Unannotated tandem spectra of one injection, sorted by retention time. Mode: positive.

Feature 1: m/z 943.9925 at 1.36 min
312.9466[0.052]
335.1485[0.041]
506.2423[0.065]
524.7034[0.052]
569.4092[0.062]
642.8474[0.062]
795.3354[0.045]
833.7244[0.041]
922.0026[0.043]
943.9863[1.000]

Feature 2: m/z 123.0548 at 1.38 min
113.9640[0.089]
123.0559[1.000]

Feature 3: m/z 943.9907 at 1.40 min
168.9475[0.086]
641.8607[0.125]
668.8253[0.082]
769.5049[0.082]
800.7261[0.121]
827.3072[0.089]
853.7754[0.086]
855.9516[0.093]
865.7343[0.093]
943.9962[1.000]

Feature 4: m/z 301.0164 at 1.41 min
170.0704[0.041]
185.0827[0.205]
186.0923[0.336]
208.9514[0.048]
221.0596[1.000]
222.0622[0.063]
223.0544[0.116]
248.0883[0.060]
262.1853[0.048]
301.0152[0.497]

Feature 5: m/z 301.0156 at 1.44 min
107.0592[0.065]
142.0491[0.069]
185.0816[0.244]
186.0892[0.681]
186.1598[0.085]
204.0318[0.137]
221.0583[1.000]
222.0558[0.137]
223.0540[0.481]
301.0146[0.502]

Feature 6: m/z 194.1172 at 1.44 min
84.9568[0.060]
118.9421[0.069]
135.0455[0.555]
148.9871[0.129]
164.9475[0.066]
164.9843[0.297]
174.9888[0.063]
182.9899[0.180]
183.0178[0.079]
194.1191[1.000]

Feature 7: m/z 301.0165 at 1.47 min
169.0657[0.042]
184.0682[0.036]
185.0833[0.188]
186.0905[0.392]
187.0924[0.042]
204.0329[0.062]
221.0589[1.000]
222.0593[0.112]
223.0550[0.214]
301.0157[0.345]

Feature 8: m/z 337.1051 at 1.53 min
105.0352[0.081]
125.0901[0.101]
174.9766[0.084]
247.0472[0.088]
265.0095[0.088]
277.2191[0.108]
299.9638[0.084]
300.3211[0.091]
302.9865[0.098]
337.1048[1.000]

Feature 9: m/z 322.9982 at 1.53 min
222.0545[0.110]
243.0075[0.152]
243.0407[1.000]
244.9411[0.110]
245.0391[0.344]
257.0023[0.103]
261.9958[0.103]
279.0147[0.103]
320.9784[0.152]
321.1293[0.106]

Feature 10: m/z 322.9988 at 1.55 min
184.0776[0.101]
195.0346[0.089]
223.0644[0.142]
242.0265[0.070]
243.0403[1.000]
245.0410[0.177]
253.9018[0.076]
276.9886[0.117]
320.9659[0.079]
321.0153[0.098]

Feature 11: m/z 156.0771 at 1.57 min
124.9959[0.048]
138.0613[0.160]
140.1406[0.082]
154.0053[0.113]
156.0760[1.000]

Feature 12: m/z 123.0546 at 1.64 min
88.0226[0.174]
97.0281[0.059]
104.0059[0.045]
113.9628[0.086]
123.0535[1.000]

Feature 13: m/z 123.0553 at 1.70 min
79.0187[0.057]
99.9489[0.127]
113.9642[0.038]
123.0531[1.000]

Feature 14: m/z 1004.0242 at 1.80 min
145.9059[0.115]
495.0362[0.160]
712.8209[0.176]
743.8085[0.122]
747.5705[0.141]
775.9917[0.103]
809.9454[0.122]
943.9998[1.000]
944.8535[0.099]
944.9761[0.214]

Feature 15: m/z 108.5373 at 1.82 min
86.0076[0.252]
87.0026[0.550]
98.5129[1.000]
100.2428[0.054]
105.0155[0.103]

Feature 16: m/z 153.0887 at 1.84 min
129.0199[0.105]
131.9746[0.156]
153.0870[1.000]

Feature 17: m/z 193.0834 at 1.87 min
135.0414[0.081]
150.9357[0.081]
153.0863[0.114]
156.0471[0.100]
162.0083[0.081]
163.9659[0.081]
164.9995[0.089]
168.9456[0.151]
170.9211[0.074]
193.0848[1.000]

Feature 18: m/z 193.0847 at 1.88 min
74.9531[0.092]
152.9448[0.063]
157.0430[0.076]
162.9656[0.060]
170.9160[0.095]
170.9487[0.060]
175.9969[0.111]
177.9935[0.102]
188.0060[0.089]
193.0864[1.000]

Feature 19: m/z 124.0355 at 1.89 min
78.0334[0.419]
80.0391[0.535]
99.9488[0.489]
105.0426[0.372]
113.9439[1.000]
113.9624[0.535]
115.9618[0.698]

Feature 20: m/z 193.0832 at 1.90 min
84.9581[0.085]
131.9311[0.069]
139.0344[0.072]
150.9705[0.075]
161.8053[0.069]
163.9415[0.091]
164.9856[0.113]
168.9756[0.185]
184.9887[0.063]
193.0833[1.000]

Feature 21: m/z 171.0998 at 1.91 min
107.9515[0.092]
113.0581[0.088]
116.0359[0.148]
130.1593[0.088]
132.0014[0.085]
133.0438[0.088]
134.9532[0.180]
152.8656[0.102]
159.0469[0.109]
171.0974[1.000]

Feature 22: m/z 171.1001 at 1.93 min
88.0148[0.099]
102.0591[0.079]
122.0160[0.073]
129.0914[0.076]
131.9273[0.070]
148.0184[0.125]
150.0138[0.219]
153.0879[0.064]
160.0345[0.093]
171.1007[1.000]

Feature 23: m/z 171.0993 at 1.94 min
88.9522[0.140]
112.0122[0.119]
135.0272[0.080]
149.9371[0.116]
149.9928[0.068]
150.0202[0.158]
152.0004[0.098]
153.0925[0.057]
171.1004[1.000]

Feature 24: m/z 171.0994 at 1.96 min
120.9861[0.071]
126.0256[0.086]
130.0089[0.078]
146.9962[0.074]
148.0200[0.107]
149.0175[0.067]
149.9422[0.107]
150.0124[0.104]
159.0457[0.062]
171.0995[1.000]

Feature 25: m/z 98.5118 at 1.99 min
79.0195[0.341]
87.0042[1.000]
95.9681[0.352]
96.0087[0.571]
97.0106[0.417]

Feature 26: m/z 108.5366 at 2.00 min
86.0042[0.291]
87.0034[1.000]
95.0105[0.410]
96.0168[0.179]

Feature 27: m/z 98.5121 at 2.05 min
86.0051[0.271]
87.0049[1.000]
96.0105[0.305]

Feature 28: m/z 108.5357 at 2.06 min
87.0036[1.000]
92.0118[0.288]
96.0106[0.322]
99.9435[0.178]
105.0119[0.246]
107.0073[0.254]

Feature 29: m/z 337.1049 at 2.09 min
165.0061[0.122]
194.9010[0.089]
200.9990[0.105]
203.0229[0.101]
217.9854[0.118]
246.8591[0.207]
279.1241[0.093]
313.9069[0.093]
331.2228[0.127]
337.1065[1.000]

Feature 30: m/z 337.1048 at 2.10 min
151.0958[0.098]
161.0246[0.101]
167.0223[0.098]
175.9775[0.087]
223.0558[0.105]
256.0002[0.098]
263.0185[0.122]
295.0479[0.125]
314.0094[0.091]
337.1014[1.000]

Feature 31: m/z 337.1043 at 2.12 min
124.0592[0.115]
197.0330[0.115]
253.9613[0.100]
275.9204[0.094]
292.8969[0.103]
306.0712[0.112]
307.0816[0.091]
315.1389[0.119]
316.0424[0.100]
337.1054[1.000]

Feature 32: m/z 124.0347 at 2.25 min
80.0484[1.000]
100.9489[0.580]
124.0386[0.560]

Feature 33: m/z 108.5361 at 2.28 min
86.0957[0.175]
87.0041[0.895]
89.0129[0.316]
96.0108[1.000]
103.9943[0.219]

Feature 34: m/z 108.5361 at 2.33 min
87.0042[0.743]
95.0100[0.357]
95.9947[0.700]
96.0102[1.000]
97.0366[0.300]
99.0119[0.500]
99.9481[0.357]
105.0132[0.729]

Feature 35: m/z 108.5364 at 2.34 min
77.0007[0.492]
87.0042[1.000]
96.0119[0.861]
99.0125[0.815]

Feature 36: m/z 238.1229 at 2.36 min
81.0365[0.095]
112.0288[0.102]
172.9924[0.105]
193.0185[0.111]
194.0992[0.455]
195.0993[0.148]
206.0953[0.077]
209.0571[0.077]
232.9904[0.077]
238.1221[1.000]

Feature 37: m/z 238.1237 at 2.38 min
123.1128[0.048]
134.9072[0.055]
163.0308[0.051]
178.9970[0.079]
194.0954[0.270]
197.9689[0.077]
199.0971[0.064]
203.9425[0.101]
234.0381[0.053]
238.1234[1.000]

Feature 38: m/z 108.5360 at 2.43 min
84.9951[0.086]
87.0057[0.208]
96.0077[0.086]
97.5157[0.112]
98.5124[1.000]

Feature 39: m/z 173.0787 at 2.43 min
84.9578[0.161]
102.9687[0.086]
131.0373[0.129]
132.0042[0.184]
140.0221[0.157]
141.0217[0.086]
143.9954[0.094]
149.9368[0.086]
150.0144[1.000]
151.9385[0.188]

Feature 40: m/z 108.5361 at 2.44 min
87.0029[0.072]
90.5683[0.106]
96.0094[0.183]
97.5130[0.128]
98.5126[1.000]

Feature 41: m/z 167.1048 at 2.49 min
84.9578[0.136]
102.9715[0.031]
120.9826[0.029]
125.9780[0.020]
138.0629[0.050]
139.9832[0.038]
143.9919[0.064]
149.0061[0.037]
162.0079[0.167]
167.1052[1.000]

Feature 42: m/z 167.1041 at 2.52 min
84.9589[0.354]
102.9690[0.226]
125.9861[0.233]
140.0679[0.092]
143.9986[0.492]
148.9355[0.092]
162.0055[0.075]
162.9973[0.062]
167.1060[1.000]

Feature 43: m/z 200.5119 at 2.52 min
108.0405[0.723]
156.0104[0.908]
157.0220[0.477]
159.9467[0.446]
177.9738[0.539]
178.9790[0.446]
185.9767[1.000]
189.0093[0.738]
190.9949[0.508]
198.0074[0.861]

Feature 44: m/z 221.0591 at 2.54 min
156.0117[0.097]
156.9975[0.047]
166.0221[0.042]
185.0824[0.209]
185.9742[0.062]
186.0903[0.395]
186.9389[0.057]
189.0103[0.097]
203.9883[0.062]
221.0608[1.000]

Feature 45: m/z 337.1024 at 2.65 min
224.0395[0.118]
241.9243[0.153]
250.9903[0.144]
266.0792[0.148]
283.0158[0.140]
290.9734[0.122]
300.9727[0.118]
317.1987[0.140]
331.2192[0.157]
337.1030[1.000]

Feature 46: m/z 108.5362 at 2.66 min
86.0054[0.566]
87.0056[0.679]
95.0116[1.000]
96.0071[1.000]
98.0109[0.830]

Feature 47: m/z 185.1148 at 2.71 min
127.0741[0.076]
131.9730[0.082]
143.9566[0.172]
159.9731[0.107]
161.9680[0.130]
164.1029[0.090]
167.0229[0.133]
179.9896[0.085]
181.9868[0.079]
185.1149[1.000]

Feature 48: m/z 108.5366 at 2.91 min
85.9367[0.142]
87.0042[1.000]
90.9476[0.163]
96.0091[0.397]
99.9466[0.156]

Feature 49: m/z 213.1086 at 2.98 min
125.9892[0.129]
140.9966[0.129]
143.9968[0.120]
149.9476[0.296]
150.0667[0.150]
151.0377[0.137]
162.0083[0.137]
172.9521[0.129]
176.9254[0.120]
213.1093[1.000]

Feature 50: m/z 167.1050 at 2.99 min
84.9596[0.188]
95.0601[0.075]
119.9616[0.094]
120.9788[0.113]
125.9860[0.389]
143.9966[0.617]
149.0147[0.096]
153.0062[0.075]
162.0039[0.137]
167.1039[1.000]

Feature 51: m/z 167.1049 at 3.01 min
84.9596[0.278]
85.9613[0.081]
125.9830[0.184]
130.9988[0.087]
133.9888[0.066]
138.9898[0.071]
143.9935[0.430]
149.0093[0.094]
162.0046[0.076]
167.1049[1.000]

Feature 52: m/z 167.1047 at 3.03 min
84.9601[0.289]
102.9668[0.100]
120.9803[0.074]
131.0048[0.102]
144.0007[0.197]
149.0145[0.113]
161.9837[0.093]
162.0131[0.102]
165.0074[0.060]
167.1033[1.000]

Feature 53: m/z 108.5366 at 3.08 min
90.9488[1.000]
95.0109[0.886]
98.0133[0.571]

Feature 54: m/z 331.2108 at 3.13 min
97.0652[0.108]
149.0608[0.300]
167.0080[0.098]
214.9659[0.108]
217.0101[0.155]
222.9667[0.155]
285.0035[0.104]
329.1922[0.185]
329.2225[0.104]
331.2103[1.000]

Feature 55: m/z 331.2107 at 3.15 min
149.0616[0.116]
218.0940[0.080]
223.0037[0.070]
256.0199[0.132]
257.0866[0.098]
280.2550[0.111]
318.9678[0.078]
325.0739[0.106]
329.1890[0.217]
331.2107[1.000]

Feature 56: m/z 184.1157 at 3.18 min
77.0039[0.146]
95.0154[0.141]
97.9671[0.296]
131.9722[0.257]
141.9587[0.209]
156.1350[0.354]
159.9709[1.000]
161.1037[0.248]
179.1078[0.180]
184.1175[0.476]

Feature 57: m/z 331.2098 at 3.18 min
149.0621[0.145]
199.0361[0.061]
233.8116[0.075]
259.0770[0.068]
282.9654[0.066]
292.9477[0.070]
292.9917[0.063]
299.9961[0.063]
329.1878[0.222]
331.2086[1.000]

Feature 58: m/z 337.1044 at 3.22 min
175.0056[0.114]
191.0251[0.110]
222.9629[0.106]
225.9891[0.144]
235.9872[0.110]
282.0426[0.148]
300.0782[0.110]
316.8556[0.110]
335.1669[0.110]
337.1079[1.000]

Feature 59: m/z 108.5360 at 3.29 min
96.0089[0.243]
97.5145[0.257]
98.5116[1.000]

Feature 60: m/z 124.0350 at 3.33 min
80.0488[0.643]
90.9481[0.400]
113.0353[0.672]
113.9660[0.257]
124.0375[1.000]

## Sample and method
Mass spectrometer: maXis
Run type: blank
Title: CalTech murine model autism study
